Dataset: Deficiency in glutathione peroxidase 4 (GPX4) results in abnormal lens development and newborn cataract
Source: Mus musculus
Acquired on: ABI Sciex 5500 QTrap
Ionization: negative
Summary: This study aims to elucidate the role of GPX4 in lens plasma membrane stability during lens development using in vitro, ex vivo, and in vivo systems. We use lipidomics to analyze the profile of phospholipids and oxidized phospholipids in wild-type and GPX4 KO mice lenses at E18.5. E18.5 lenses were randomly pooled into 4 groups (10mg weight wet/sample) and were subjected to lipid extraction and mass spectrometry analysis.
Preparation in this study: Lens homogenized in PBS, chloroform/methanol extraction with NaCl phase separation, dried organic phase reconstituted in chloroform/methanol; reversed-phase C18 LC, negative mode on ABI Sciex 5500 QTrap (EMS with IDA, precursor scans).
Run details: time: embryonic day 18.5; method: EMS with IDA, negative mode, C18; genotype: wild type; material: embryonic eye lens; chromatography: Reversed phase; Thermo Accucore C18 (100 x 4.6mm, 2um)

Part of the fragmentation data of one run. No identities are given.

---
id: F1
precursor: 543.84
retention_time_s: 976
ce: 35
peakList:
  303.29: 44
  374.32: 30
  423.36: 30
  443.45: 60
  463.52: 46
  475.54: 32
  483.53: 33
  503.51: 39
  523.57: 81
  543.58: 100

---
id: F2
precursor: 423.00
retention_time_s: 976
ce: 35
peakList:
  298.30: 70
  314.37: 22
  316.30: 28
  318.36: 48
  322.46: 32
  338.42: 27
  342.39: 55
  362.43: 48
  382.46: 72
  402.44: 100

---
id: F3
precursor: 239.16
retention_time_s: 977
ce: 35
peakList:
  154.28: 81
  170.30: 24
  174.46: 12
  178.39: 34
  190.46: 13
  194.53: 100
  196.22: 40
  198.25: 18
  210.32: 15
  218.51: 31

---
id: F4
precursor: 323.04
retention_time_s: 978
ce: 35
peakList:
  192.35: 12
  198.40: 39
  214.35: 18
  216.54: 16
  218.44: 16
  254.30: 20
  258.34: 13
  262.54: 34
  282.30: 44
  302.39: 100

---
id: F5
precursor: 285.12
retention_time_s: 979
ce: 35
peakList:
  152.17: 39
  154.18: 26
  194.42: 34
  196.45: 28
  198.22: 32
  210.59: 71
  216.27: 59
  224.33: 35
  244.36: 100
  264.44: 79

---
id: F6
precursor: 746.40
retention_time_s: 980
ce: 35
peakList:
  254.40: 47
  346.55: 100
  372.38: 60
  378.58: 60
  446.16: 40
  464.64: 67
  498.36: 60
  586.44: 47
  607.59: 40
  746.27: 47

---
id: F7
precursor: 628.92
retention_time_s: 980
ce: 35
peakList:
  384.43: 26
  404.47: 29
  424.43: 35
  448.41: 29
  508.44: 31
  548.60: 35
  568.60: 33
  588.58: 30
  608.57: 40
  628.70: 100

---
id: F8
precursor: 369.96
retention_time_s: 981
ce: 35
peakList:
  152.28: 20
  201.38: 17
  205.34: 17
  245.33: 42
  265.31: 27
  305.31: 25
  309.45: 80
  311.50: 29
  329.46: 100
  349.36: 91

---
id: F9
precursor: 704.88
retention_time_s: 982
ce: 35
peakList:
  436.39: 26
  510.72: 45
  516.63: 29
  530.53: 29
  536.72: 26
  584.82: 41
  604.66: 29
  664.64: 32
  684.62: 48
  704.65: 100

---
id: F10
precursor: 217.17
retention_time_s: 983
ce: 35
peakList:
  128.32: 17
  136.22: 19
  152.38: 30
  156.27: 100
  157.21: 13
  166.46: 20
  172.44: 13
  176.29: 39
  188.04: 15
  196.41: 83

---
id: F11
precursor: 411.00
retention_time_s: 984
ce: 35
peakList:
  302.36: 21
  304.45: 29
  306.46: 40
  310.53: 36
  322.46: 29
  330.41: 79
  342.46: 19
  350.46: 86
  370.44: 89
  390.44: 100

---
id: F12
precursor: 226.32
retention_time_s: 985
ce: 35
peakList:
  121.25: 22
  142.51: 83
  144.45: 26
  158.49: 57
  162.21: 100
  166.34: 56
  185.52: 24
  195.40: 22
  205.28: 44
  206.30: 35

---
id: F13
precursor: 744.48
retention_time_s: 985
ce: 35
peakList:
  254.53: 41
  280.68: 100
  328.68: 28
  340.52: 21
  364.27: 21
  380.23: 22
  458.52: 23
  480.55: 23
  558.24: 38
  744.63: 32

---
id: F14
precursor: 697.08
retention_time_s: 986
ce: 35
peakList:
  344.66: 54
  392.51: 58
  432.29: 57
  452.50: 52
  474.47: 65
  532.58: 100
  536.53: 71
  572.62: 52
  616.54: 49
  656.75: 64

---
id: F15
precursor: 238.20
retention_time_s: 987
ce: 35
peakList:
  150.69: 58
  153.36: 25
  155.33: 35
  167.40: 32
  169.54: 63
  177.60: 42
  193.65: 96
  197.67: 23
  209.46: 28
  217.34: 100

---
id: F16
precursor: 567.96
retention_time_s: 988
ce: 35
peakList:
  352.81: 19
  354.39: 18
  363.65: 29
  383.42: 18
  401.50: 15
  461.48: 24
  487.45: 28
  507.67: 14
  527.51: 26
  567.59: 100

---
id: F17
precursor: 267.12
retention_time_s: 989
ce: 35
peakList:
  154.70: 21
  160.57: 19
  178.41: 39
  198.27: 44
  206.41: 53
  216.41: 28
  220.32: 23
  226.37: 84
  238.22: 36
  246.42: 100

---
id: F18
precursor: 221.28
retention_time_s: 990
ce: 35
peakList:
  116.32: 8
  120.36: 7
  132.18: 12
  136.32: 9
  154.29: 100
  156.49: 14
  180.57: 13
  192.31: 21
  200.41: 36
  221.39: 8

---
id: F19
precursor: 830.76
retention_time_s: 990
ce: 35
peakList:
  280.67: 22
  304.68: 19
  338.13: 19
  342.40: 30
  506.28: 29
  574.74: 22
  666.70: 32
  690.68: 18
  770.28: 100
  810.84: 22

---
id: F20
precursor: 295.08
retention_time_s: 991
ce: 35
peakList:
  160.55: 24
  170.49: 28
  182.52: 17
  214.40: 17
  230.28: 35
  234.31: 45
  248.52: 18
  250.67: 41
  254.28: 100
  274.41: 70

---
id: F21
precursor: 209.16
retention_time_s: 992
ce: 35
peakList:
  124.20: 33
  140.48: 22
  142.41: 37
  144.39: 100
  148.33: 27
  150.26: 21
  164.17: 24
  168.19: 27
  180.39: 69
  188.28: 65

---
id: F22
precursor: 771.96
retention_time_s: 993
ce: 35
peakList:
  323.50: 57
  331.43: 21
  507.58: 18
  527.40: 20
  539.52: 19
  651.88: 18
  711.69: 29
  731.61: 51
  751.71: 29
  771.59: 100

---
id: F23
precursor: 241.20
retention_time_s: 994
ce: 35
peakList:
  116.35: 39
  132.42: 100
  136.31: 38
  154.47: 95
  182.24: 32
  192.36: 32
  196.54: 42
  200.22: 45
  200.76: 39
  220.31: 80

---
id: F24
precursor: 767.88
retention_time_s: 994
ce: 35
peakList:
  415.44: 39
  423.36: 34
  505.69: 51
  523.58: 34
  603.72: 34
  645.85: 44
  647.57: 49
  718.25: 36
  747.72: 44
  767.65: 100

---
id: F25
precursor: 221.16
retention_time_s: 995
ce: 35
peakList:
  116.13: 38
  154.39: 100
  160.48: 48
  172.89: 26
  175.07: 40
  176.36: 32
  178.85: 37
  180.37: 97
  192.46: 53
  200.36: 56

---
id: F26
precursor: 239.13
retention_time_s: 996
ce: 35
peakList:
  132.18: 16
  154.31: 95
  170.26: 23
  174.40: 20
  190.34: 18
  194.47: 100
  196.40: 46
  198.35: 33
  218.30: 28
  220.58: 15

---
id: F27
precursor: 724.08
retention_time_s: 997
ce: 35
peakList:
  303.24: 21
  347.48: 22
  416.76: 23
  419.36: 18
  431.36: 21
  499.66: 22
  663.73: 31
  683.62: 29
  703.78: 44
  723.69: 100

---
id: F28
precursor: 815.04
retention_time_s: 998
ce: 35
peakList:
  318.42: 73
  372.16: 46
  522.57: 43
  542.51: 57
  564.54: 45
  568.58: 73
  694.78: 48
  734.69: 50
  794.89: 72
  814.85: 100

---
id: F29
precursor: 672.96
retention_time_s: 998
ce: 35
peakList:
  366.49: 31
  376.49: 27
  388.31: 29
  446.40: 43
  448.26: 45
  529.32: 30
  552.49: 36
  612.66: 29
  652.55: 54
  672.63: 100

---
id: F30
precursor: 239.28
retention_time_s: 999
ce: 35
peakList:
  132.23: 28
  154.29: 61
  174.71: 17
  178.51: 52
  194.51: 100
  196.39: 32
  198.39: 35
  210.43: 23
  218.29: 35
  221.83: 30

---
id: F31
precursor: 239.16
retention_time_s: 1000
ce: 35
peakList:
  126.12: 15
  132.47: 15
  150.13: 19
  154.27: 100
  170.34: 30
  178.47: 66
  194.57: 93
  196.38: 62
  198.48: 30
  218.62: 43

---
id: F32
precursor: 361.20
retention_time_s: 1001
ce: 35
peakList:
  232.19: 13
  234.32: 13
  256.33: 15
  280.48: 17
  300.39: 80
  314.57: 22
  318.45: 12
  320.56: 70
  332.40: 14
  340.39: 100

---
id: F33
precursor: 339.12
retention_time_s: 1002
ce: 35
peakList:
  162.37: 46
  192.12: 14
  194.40: 18
  214.43: 14
  232.34: 15
  235.63: 20
  254.50: 20
  278.27: 40
  298.36: 100
  318.48: 87

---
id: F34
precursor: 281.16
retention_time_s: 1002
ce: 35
peakList:
  176.44: 28
  192.36: 13
  194.41: 24
  196.35: 15
  220.43: 100
  232.28: 15
  240.36: 71
  260.35: 93
  261.02: 10
  281.39: 11

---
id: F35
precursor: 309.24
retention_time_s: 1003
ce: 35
peakList:
  192.21: 20
  204.24: 100
  208.45: 31
  220.80: 23
  224.38: 47
  244.49: 22
  248.29: 34
  248.74: 26
  268.48: 31
  309.42: 21

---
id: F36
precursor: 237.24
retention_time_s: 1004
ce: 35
peakList:
  120.44: 11
  132.33: 25
  148.06: 20
  152.51: 27
  156.24: 16
  170.33: 25
  176.33: 51
  196.44: 71
  208.52: 34
  216.34: 100

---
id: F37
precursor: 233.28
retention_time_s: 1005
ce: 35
peakList:
  164.38: 34
  166.15: 44
  168.35: 39
  172.36: 46
  186.40: 69
  187.14: 31
  188.50: 37
  192.73: 25
  212.23: 100
  233.38: 59

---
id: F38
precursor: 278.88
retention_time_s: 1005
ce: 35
peakList:
  146.36: 14
  152.07: 17
  174.30: 16
  192.26: 30
  194.40: 30
  198.51: 17
  210.28: 32
  232.24: 20
  238.28: 100
  258.44: 40

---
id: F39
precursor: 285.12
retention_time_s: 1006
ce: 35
peakList:
  180.32: 37
  200.19: 54
  204.24: 36
  210.46: 28
  210.80: 68
  216.60: 34
  224.37: 47
  226.18: 35
  244.35: 100
  264.47: 67

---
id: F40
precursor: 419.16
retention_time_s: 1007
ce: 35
peakList:
  274.20: 26
  312.23: 16
  314.26: 20
  318.45: 48
  330.61: 18
  338.44: 33
  358.32: 75
  359.48: 16
  378.50: 100
  398.47: 74

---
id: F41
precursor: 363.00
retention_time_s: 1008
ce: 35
peakList:
  218.74: 15
  232.38: 13
  238.14: 13
  274.22: 16
  298.31: 19
  302.47: 54
  314.29: 13
  316.41: 38
  322.42: 54
  342.43: 100

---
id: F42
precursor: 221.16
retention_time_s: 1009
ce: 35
peakList:
  136.31: 29
  152.16: 25
  154.37: 100
  156.20: 35
  172.52: 21
  176.39: 70
  180.62: 76
  192.20: 22
  200.39: 68
  221.19: 65

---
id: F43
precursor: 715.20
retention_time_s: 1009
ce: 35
peakList:
  304.41: 24
  386.68: 16
  394.32: 17
  418.43: 16
  426.34: 32
  450.40: 16
  490.44: 34
  510.44: 25
  634.80: 16
  715.03: 100

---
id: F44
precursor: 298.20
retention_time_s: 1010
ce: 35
peakList:
  130.44: 27
  153.35: 45
  189.50: 32
  193.66: 25
  209.10: 30
  213.61: 27
  215.74: 32
  237.38: 48
  238.18: 29
  277.38: 100

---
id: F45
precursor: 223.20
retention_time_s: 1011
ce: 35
peakList:
  116.33: 43
  151.33: 26
  152.15: 30
  154.42: 44
  158.35: 62
  162.48: 19
  182.21: 79
  194.47: 28
  202.36: 100
  223.38: 18

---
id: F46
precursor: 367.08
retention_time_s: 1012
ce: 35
peakList:
  198.45: 10
  222.38: 14
  242.46: 11
  258.45: 14
  264.07: 11
  302.38: 21
  306.46: 100
  326.48: 42
  338.68: 11
  346.44: 54

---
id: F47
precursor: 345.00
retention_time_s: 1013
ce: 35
peakList:
  154.30: 9
  171.70: 3
  196.40: 57
  238.46: 100
  239.93: 2
  280.38: 2
  284.38: 2
  298.54: 12
  304.44: 11
  324.51: 9

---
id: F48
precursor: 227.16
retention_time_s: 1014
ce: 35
peakList:
  100.31: 42
  142.27: 62
  156.26: 12
  158.43: 12
  162.44: 100
  166.52: 26
  178.37: 55
  182.58: 23
  186.32: 45
  206.38: 71

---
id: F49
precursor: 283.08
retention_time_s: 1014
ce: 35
peakList:
  148.33: 38
  158.50: 51
  176.84: 25
  178.45: 35
  194.64: 29
  198.49: 35
  216.30: 25
  222.34: 100
  242.39: 63
  262.43: 96

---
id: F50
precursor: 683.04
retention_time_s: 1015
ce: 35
peakList:
  340.43: 73
  342.32: 93
  438.43: 62
  478.40: 91
  498.51: 100
  502.43: 43
  562.51: 43
  582.52: 67
  602.52: 58
  662.81: 61

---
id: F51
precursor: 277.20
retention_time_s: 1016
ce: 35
peakList:
  164.11: 11
  188.34: 11
  192.26: 100
  208.19: 25
  212.51: 66
  216.44: 40
  232.46: 67
  234.41: 35
  236.41: 22
  256.38: 44

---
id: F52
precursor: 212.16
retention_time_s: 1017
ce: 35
peakList:
  137.28: 92
  143.51: 37
  147.53: 29
  155.41: 100
  163.43: 39
  168.37: 36
  169.53: 87
  171.69: 30
  191.39: 37
  212.39: 73

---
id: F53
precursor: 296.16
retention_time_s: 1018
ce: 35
peakList:
  137.76: 35
  171.38: 50
  187.34: 44
  191.39: 39
  207.48: 33
  211.77: 29
  235.43: 100
  247.32: 29
  255.50: 98
  275.27: 41

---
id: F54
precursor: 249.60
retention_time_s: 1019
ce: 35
peakList:
  116.32: 21
  118.25: 5
  145.20: 21
  160.32: 25
  161.15: 7
  204.50: 7
  209.35: 21
  213.52: 24
  231.41: 12
  249.45: 100

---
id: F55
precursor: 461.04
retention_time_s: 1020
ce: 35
peakList:
  296.24: 36
  298.29: 32
  316.53: 99
  336.37: 70
  340.43: 49
  356.38: 34
  380.40: 65
  400.34: 59
  420.35: 62
  440.43: 100

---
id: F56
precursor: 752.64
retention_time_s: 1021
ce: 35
peakList:
  306.43: 60
  392.48: 77
  435.58: 48
  448.55: 44
  462.51: 100
  487.78: 44
  568.65: 52
  588.48: 44
  712.73: 48
  752.90: 96

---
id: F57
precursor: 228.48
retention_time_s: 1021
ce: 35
peakList:
  116.30: 37
  140.23: 4
  160.24: 15
  163.49: 3
  164.36: 6
  166.44: 7
  180.40: 9
  188.18: 5
  200.36: 4
  228.33: 100

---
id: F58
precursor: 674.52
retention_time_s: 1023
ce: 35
peakList:
  152.75: 51
  255.66: 73
  281.65: 69
  354.44: 51
  382.27: 54
  422.29: 54
  426.35: 53
  446.38: 75
  490.44: 90
  674.65: 100

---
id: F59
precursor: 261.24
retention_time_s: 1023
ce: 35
peakList:
  112.48: 15
  118.20: 14
  132.38: 10
  144.31: 10
  154.36: 83
  158.42: 12
  192.16: 17
  196.28: 15
  214.35: 68
  240.38: 100

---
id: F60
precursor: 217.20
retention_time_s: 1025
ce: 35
peakList:
  112.39: 17
  132.21: 35
  152.29: 54
  155.41: 19
  156.40: 100
  168.24: 14
  176.39: 15
  178.26: 11
  196.42: 38
  198.38: 15
